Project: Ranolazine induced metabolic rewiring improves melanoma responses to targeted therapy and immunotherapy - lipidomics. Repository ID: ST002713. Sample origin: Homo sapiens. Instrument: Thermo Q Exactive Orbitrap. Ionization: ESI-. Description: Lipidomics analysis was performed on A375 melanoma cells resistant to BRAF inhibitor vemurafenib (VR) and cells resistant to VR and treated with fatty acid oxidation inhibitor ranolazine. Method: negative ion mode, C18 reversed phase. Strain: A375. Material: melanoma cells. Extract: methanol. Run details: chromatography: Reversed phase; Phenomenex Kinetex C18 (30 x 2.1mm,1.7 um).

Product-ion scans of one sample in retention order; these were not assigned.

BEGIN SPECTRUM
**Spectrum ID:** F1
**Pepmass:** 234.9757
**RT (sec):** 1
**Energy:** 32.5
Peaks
> 59.0124 ... 100
> 106.9392 ... 2
> 110.1184 ... 1
> 116.8672 ... 1
> 131.9716 ... 2
> 148.9379 ... 3
> 172.0639 ... 2
> 175.9620 ... 2
> 190.9851 ... 3
> 207.9526 ... 8
END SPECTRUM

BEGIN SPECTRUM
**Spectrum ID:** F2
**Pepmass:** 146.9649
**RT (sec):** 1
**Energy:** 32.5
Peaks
> 61.9869 ... 100
END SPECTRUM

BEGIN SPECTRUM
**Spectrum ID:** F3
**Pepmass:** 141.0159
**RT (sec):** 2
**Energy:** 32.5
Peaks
> 59.0124 ... 100
END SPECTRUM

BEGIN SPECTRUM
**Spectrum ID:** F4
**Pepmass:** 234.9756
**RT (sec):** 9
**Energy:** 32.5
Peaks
> 59.0124 ... 100
> 67.0205 ... 1
> 148.9382 ... 2
> 195.8762 ... 2
> 207.9511 ... 9
> 234.9762 ... 2
END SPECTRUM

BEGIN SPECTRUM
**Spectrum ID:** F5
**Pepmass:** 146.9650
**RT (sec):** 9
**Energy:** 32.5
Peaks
> 61.9869 ... 100
> 101.2449 ... 1
END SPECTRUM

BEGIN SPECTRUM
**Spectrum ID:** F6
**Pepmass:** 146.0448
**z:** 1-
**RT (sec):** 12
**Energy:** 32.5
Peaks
> 74.0232 ... 1
> 84.0441 ... 1
> 102.0547 ... 100
> 128.0341 ... 44
> 146.0448 ... 27
END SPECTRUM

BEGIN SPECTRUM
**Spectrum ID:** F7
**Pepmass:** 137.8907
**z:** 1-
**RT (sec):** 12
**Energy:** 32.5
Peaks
> 78.9573 ... 1
> 96.9810 ... 1
> 100.9245 ... 2
> 137.8906 ... 100
END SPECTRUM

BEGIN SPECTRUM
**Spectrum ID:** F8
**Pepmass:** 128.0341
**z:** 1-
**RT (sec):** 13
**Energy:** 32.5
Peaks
> 72.9428 ... 1
> 82.0284 ... 2
> 92.1005 ... 2
> 111.1166 ... 1
> 128.0341 ... 100
END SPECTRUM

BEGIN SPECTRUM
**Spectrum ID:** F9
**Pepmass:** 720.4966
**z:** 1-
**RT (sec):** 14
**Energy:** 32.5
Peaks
> 92.0996 ... 28
> 92.9266 ... 100
> 94.9237 ... 80
> 96.9206 ... 16
> 106.1397 ... 8
> 150.8862 ... 10
> 161.9645 ... 8
> 270.7971 ... 10
> 386.4196 ... 10
> 430.7286 ... 10
END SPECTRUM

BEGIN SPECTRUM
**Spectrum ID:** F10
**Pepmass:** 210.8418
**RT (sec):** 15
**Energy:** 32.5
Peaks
> 92.9266 ... 96
> 94.9236 ... 100
> 129.0542 ... 1
> 152.8822 ... 2
END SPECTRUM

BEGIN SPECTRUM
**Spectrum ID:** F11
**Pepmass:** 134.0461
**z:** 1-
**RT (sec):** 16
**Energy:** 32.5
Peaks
> 92.0240 ... 3
> 107.0350 ... 14
> 134.0460 ... 100
END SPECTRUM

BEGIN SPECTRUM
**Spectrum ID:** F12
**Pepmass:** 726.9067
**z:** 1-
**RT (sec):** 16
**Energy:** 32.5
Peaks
> 92.0996 ... 13
> 92.9264 ... 95
> 94.9237 ... 100
> 116.9714 ... 33
> 118.9684 ... 18
> 152.8826 ... 13
> 176.9271 ... 14
> 234.8862 ... 25
> 258.9316 ... 14
> 316.8069 ... 31
> 316.8899 ... 18
> 338.8519 ... 8
> 398.8058 ... 20
> 480.8097 ... 10
END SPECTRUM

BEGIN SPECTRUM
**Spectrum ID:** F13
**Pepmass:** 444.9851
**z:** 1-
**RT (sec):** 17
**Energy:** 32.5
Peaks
> 59.0123 ... 6
> 92.9266 ... 2
> 94.9238 ... 1
> 116.9712 ... 100
> 141.0157 ... 11
> 198.9751 ... 4
> 280.8951 ... 3
END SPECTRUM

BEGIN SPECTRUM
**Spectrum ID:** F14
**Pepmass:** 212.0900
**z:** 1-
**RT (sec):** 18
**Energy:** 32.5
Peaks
> 56.9488 ... 1
> 59.0124 ... 4
> 88.0390 ... 6
> 92.0982 ... 3
> 130.0601 ... 2
> 130.0861 ... 100
> 154.0114 ... 5
> 154.0616 ... 8
> 155.0010 ... 2
> 167.9396 ... 2
> 205.0725 ... 1
END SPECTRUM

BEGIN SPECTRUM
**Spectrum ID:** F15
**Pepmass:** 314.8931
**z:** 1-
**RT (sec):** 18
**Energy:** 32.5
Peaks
> 92.9266 ... 100
> 116.9712 ... 4
> 150.8851 ... 5
END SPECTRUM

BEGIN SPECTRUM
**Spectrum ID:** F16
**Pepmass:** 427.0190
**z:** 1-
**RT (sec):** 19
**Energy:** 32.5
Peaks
> 53.0425 ... 4
> 59.0124 ... 38
> 92.9267 ... 12
> 94.9237 ... 9
> 141.0157 ... 100
> 185.0455 ... 4
> 211.9322 ... 4
> 222.1980 ... 5
> 246.9796 ... 5
> 263.0117 ... 6
END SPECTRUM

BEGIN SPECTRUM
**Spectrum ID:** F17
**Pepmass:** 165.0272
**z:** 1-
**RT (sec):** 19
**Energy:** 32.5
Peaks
> 78.9576 ... 1
> 83.0236 ... 100
> 96.9683 ... 4
END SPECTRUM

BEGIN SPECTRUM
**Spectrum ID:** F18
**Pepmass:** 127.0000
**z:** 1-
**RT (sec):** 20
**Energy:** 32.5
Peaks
> 59.0124 ... 100
> 61.9987 ... 1
> 83.0487 ... 4
> 85.0283 ... 2
> 92.0976 ... 2
> 92.1025 ... 3
END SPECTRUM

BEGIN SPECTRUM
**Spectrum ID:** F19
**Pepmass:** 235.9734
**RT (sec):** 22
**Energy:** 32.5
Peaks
> 59.0124 ... 100
> 117.1429 ... 3
> 154.0112 ... 8
> 191.9830 ... 9
END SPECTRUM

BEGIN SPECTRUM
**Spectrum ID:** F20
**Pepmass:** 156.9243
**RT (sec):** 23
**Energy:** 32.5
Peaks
> 58.0660 ... 1
> 59.0124 ... 47
> 74.9604 ... 2
> 78.9576 ... 37
> 96.9682 ... 100
> 98.9378 ... 1
> 98.9725 ... 2
> 113.0594 ... 1
> 113.0959 ... 4
> 113.9250 ... 5
> 138.9137 ... 11
> 139.0749 ... 2
> 156.9245 ... 3
END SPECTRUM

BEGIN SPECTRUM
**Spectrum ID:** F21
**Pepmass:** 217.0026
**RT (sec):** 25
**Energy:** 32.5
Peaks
> 59.0124 ... 76
> 63.0262 ... 3
> 78.9576 ... 41
> 96.9682 ... 100
> 174.9919 ... 26
> 198.9170 ... 4
> 217.0019 ... 16
END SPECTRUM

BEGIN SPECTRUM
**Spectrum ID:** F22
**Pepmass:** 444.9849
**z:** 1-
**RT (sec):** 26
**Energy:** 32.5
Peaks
> 59.0123 ... 8
> 63.8954 ... 6
> 116.9713 ... 100
> 141.0159 ... 14
> 237.2891 ... 8
> 277.7088 ... 7
> 296.1678 ... 7
> 296.2067 ... 7
> 320.2475 ... 7
END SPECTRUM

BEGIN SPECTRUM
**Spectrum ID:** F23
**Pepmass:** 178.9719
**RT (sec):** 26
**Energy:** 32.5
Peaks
> 78.9576 ... 30
> 96.9682 ... 100
END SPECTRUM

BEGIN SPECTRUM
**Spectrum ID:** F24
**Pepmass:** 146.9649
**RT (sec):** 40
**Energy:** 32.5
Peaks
> 61.9869 ... 100
> 64.9270 ... 1
> 108.6860 ... 1
END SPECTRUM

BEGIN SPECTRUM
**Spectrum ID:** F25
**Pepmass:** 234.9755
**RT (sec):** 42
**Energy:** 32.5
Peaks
> 59.0124 ... 100
> 89.9243 ... 1
> 131.9716 ... 3
> 148.9376 ... 3
> 175.9620 ... 2
> 177.9822 ... 1
> 207.9522 ... 9
END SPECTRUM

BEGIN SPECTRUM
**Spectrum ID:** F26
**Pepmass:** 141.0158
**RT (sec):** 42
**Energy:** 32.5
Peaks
> 59.0124 ... 100
END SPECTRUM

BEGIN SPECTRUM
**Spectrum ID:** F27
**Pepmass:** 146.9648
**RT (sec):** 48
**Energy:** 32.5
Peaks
> 61.9869 ... 100
END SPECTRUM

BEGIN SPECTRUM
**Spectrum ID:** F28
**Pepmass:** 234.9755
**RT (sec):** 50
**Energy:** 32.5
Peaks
> 59.0124 ... 100
> 102.9321 ... 2
> 106.9269 ... 2
> 131.9721 ... 2
> 148.9377 ... 3
> 175.9613 ... 1
> 207.9518 ... 5
> 234.9750 ... 2
END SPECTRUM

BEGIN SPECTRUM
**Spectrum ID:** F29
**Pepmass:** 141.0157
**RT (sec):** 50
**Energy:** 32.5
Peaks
> 59.0124 ... 100
END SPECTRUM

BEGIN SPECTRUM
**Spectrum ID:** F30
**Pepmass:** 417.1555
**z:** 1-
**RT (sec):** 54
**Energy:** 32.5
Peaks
> 59.0124 ... 100
END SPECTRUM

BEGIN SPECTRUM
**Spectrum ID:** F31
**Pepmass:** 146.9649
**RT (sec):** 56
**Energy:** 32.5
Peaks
> 61.9869 ... 100
> 63.3106 ... 1
END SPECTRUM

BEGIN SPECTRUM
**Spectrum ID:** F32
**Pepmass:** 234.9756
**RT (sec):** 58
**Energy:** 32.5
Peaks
> 59.0124 ... 100
> 102.9321 ... 1
> 131.9716 ... 2
> 148.9382 ... 3
> 174.9519 ... 1
> 175.9623 ... 2
> 190.9848 ... 1
> 207.9515 ... 8
END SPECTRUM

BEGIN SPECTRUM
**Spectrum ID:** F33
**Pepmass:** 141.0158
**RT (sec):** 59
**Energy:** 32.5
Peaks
> 59.0124 ... 100
END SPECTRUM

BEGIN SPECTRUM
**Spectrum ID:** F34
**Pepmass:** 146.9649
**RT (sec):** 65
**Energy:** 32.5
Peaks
> 61.9869 ... 100
END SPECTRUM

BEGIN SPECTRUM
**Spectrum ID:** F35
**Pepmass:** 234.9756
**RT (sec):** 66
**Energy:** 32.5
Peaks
> 59.0124 ... 100
> 102.9328 ... 1
> 131.9710 ... 1
> 148.9379 ... 4
> 175.9615 ... 2
> 207.9517 ... 7
> 234.9758 ... 2
END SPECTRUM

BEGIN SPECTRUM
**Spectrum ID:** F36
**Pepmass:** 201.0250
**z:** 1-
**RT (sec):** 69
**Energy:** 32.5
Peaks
> 57.8975 ... 3
> 59.0124 ... 100
> 99.9243 ... 6
> 136.0977 ... 4
> 157.0346 ... 7
> 201.0250 ... 22
END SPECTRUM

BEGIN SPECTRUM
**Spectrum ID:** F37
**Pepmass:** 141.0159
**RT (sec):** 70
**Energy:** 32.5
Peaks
> 59.0124 ... 100
END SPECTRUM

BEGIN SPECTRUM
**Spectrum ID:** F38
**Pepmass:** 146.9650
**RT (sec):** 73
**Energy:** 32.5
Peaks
> 61.9869 ... 100
END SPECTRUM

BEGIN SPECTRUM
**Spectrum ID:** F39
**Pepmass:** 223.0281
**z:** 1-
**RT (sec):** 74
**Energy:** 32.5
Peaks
> 74.9893 ... 4
> 84.8936 ... 3
> 92.1008 ... 3
> 152.8316 ... 3
> 223.0281 ... 100
END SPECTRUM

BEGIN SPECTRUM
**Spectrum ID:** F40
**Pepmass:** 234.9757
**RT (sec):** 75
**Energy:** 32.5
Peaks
> 59.0124 ... 100
> 102.9321 ... 2
> 131.9719 ... 2
> 148.9382 ... 3
> 175.9616 ... 2
> 207.9515 ... 5
END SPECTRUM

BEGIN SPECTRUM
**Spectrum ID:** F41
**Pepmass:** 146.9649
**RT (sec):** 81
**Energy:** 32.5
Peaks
> 61.9869 ... 100
END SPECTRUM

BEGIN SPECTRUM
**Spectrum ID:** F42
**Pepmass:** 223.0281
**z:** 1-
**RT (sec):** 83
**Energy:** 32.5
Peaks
> 59.0121 ... 3
> 59.0727 ... 2
> 74.9892 ... 4
> 122.9490 ... 3
> 149.0089 ... 4
> 210.8659 ... 3
> 223.0280 ... 100
END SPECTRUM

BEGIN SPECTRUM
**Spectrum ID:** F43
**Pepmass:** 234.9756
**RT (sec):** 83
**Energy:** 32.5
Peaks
> 59.0124 ... 100
> 89.9246 ... 1
> 102.9321 ... 2
> 131.9711 ... 2
> 148.9380 ... 3
> 158.1635 ... 1
> 175.9623 ... 2
> 190.9861 ... 2
> 207.9518 ... 7
END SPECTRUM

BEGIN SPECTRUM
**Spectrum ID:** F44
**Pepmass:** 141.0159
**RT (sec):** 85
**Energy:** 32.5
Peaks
> 59.0124 ... 100
END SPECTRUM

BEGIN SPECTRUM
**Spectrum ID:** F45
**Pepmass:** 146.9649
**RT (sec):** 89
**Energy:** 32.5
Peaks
> 61.9869 ... 100
END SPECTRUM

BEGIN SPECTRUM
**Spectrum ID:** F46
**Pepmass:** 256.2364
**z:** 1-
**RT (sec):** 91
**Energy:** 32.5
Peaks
> 54.2532 ... 4
> 82.9168 ... 4
> 93.4997 ... 4
> 93.5066 ... 4
> 103.2581 ... 4
> 155.3569 ... 5
> 205.7848 ... 4
> 256.2363 ... 100
END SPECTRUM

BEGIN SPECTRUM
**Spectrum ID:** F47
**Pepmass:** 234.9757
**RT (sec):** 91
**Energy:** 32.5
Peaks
> 59.0124 ... 100
> 92.0994 ... 1
> 131.9713 ... 1
> 133.8820 ... 1
> 148.9380 ... 4
> 207.9517 ... 6
> 234.9755 ... 2
END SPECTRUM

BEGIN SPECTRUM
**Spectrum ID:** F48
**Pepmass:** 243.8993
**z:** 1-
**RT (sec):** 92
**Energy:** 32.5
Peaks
> 61.9869 ... 100
> 115.9192 ... 14
> 151.9123 ... 7
> 185.2391 ... 5
> 187.9022 ... 5
> 197.9054 ... 27
> 243.8990 ... 14
END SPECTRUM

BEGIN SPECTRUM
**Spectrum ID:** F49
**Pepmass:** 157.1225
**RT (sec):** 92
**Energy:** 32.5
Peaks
> 59.0125 ... 11
> 98.9377 ... 3
> 113.0596 ... 3
> 113.0958 ... 10
> 113.9248 ... 7
> 139.0756 ... 5
> 157.1224 ... 100
END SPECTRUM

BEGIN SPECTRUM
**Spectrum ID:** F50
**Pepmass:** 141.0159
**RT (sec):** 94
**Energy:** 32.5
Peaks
> 59.0124 ... 100
END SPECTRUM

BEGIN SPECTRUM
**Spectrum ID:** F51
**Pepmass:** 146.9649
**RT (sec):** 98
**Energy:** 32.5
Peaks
> 61.9869 ... 100
END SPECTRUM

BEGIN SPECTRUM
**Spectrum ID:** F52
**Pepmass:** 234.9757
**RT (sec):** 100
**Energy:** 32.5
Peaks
> 59.0124 ... 100
> 92.1000 ... 1
> 102.9323 ... 2
> 131.9710 ... 1
> 148.9379 ... 4
> 175.9615 ... 1
> 190.9847 ... 1
> 191.2159 ... 1
> 207.9520 ... 6
> 234.9753 ... 3
END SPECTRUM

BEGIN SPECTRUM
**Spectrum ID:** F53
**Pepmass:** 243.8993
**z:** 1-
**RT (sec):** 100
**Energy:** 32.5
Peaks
> 61.9869 ... 100
> 92.0987 ... 7
> 92.1035 ... 5
> 115.9193 ... 10
> 186.1973 ... 5
> 197.9060 ... 35
> 243.8985 ... 20
END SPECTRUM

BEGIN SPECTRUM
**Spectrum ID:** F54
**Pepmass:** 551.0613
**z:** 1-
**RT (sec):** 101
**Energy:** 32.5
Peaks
> 61.9869 ... 100
> 121.1289 ... 12
> 151.9208 ... 12
> 253.2349 ... 13
> 328.3213 ... 14
> 361.0418 ... 13
> 381.0486 ... 57
> 488.0659 ... 58
END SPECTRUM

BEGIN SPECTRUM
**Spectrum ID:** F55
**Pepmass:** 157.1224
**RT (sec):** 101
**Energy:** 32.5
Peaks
> 59.0126 ... 11
> 85.0646 ... 3
> 92.1020 ... 2
> 97.0645 ... 2
> 98.9377 ... 3
> 99.0945 ... 2
> 113.0956 ... 7
> 113.9250 ... 14
> 139.0752 ... 5
> 157.1224 ... 100
END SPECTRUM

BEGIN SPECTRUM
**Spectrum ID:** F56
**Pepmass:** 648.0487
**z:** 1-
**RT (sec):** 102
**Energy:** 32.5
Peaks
> 62.9390 ... 8
> 100.9323 ... 30
> 115.9194 ... 100
> 158.9746 ... 24
> 194.8951 ... 10
END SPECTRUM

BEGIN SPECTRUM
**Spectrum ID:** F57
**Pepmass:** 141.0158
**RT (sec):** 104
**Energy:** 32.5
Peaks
> 59.0124 ... 100
END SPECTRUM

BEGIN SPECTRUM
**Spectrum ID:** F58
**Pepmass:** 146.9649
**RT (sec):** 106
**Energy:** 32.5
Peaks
> 61.9869 ... 100
END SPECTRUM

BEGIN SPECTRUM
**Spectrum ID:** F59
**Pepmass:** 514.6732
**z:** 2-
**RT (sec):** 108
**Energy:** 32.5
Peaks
> 74.3075 ... 11
> 78.9575 ... 100
> 84.6370 ... 12
> 93.0724 ... 12
> 110.1186 ... 13
> 119.8284 ... 13
> 126.3846 ... 12
> 134.0459 ... 29
> 148.0501 ... 13
> 170.7140 ... 11
> 209.1428 ... 13
> 534.3464 ... 14
> 723.3709 ... 15
END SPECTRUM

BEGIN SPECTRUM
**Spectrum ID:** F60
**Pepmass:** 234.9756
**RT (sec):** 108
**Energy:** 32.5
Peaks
> 59.0124 ... 100
> 88.0781 ... 1
> 92.1009 ... 1
> 131.9713 ... 2
> 148.9378 ... 3
> 175.9616 ... 1
> 190.9851 ... 2
> 207.9525 ... 6
> 234.9756 ... 2
END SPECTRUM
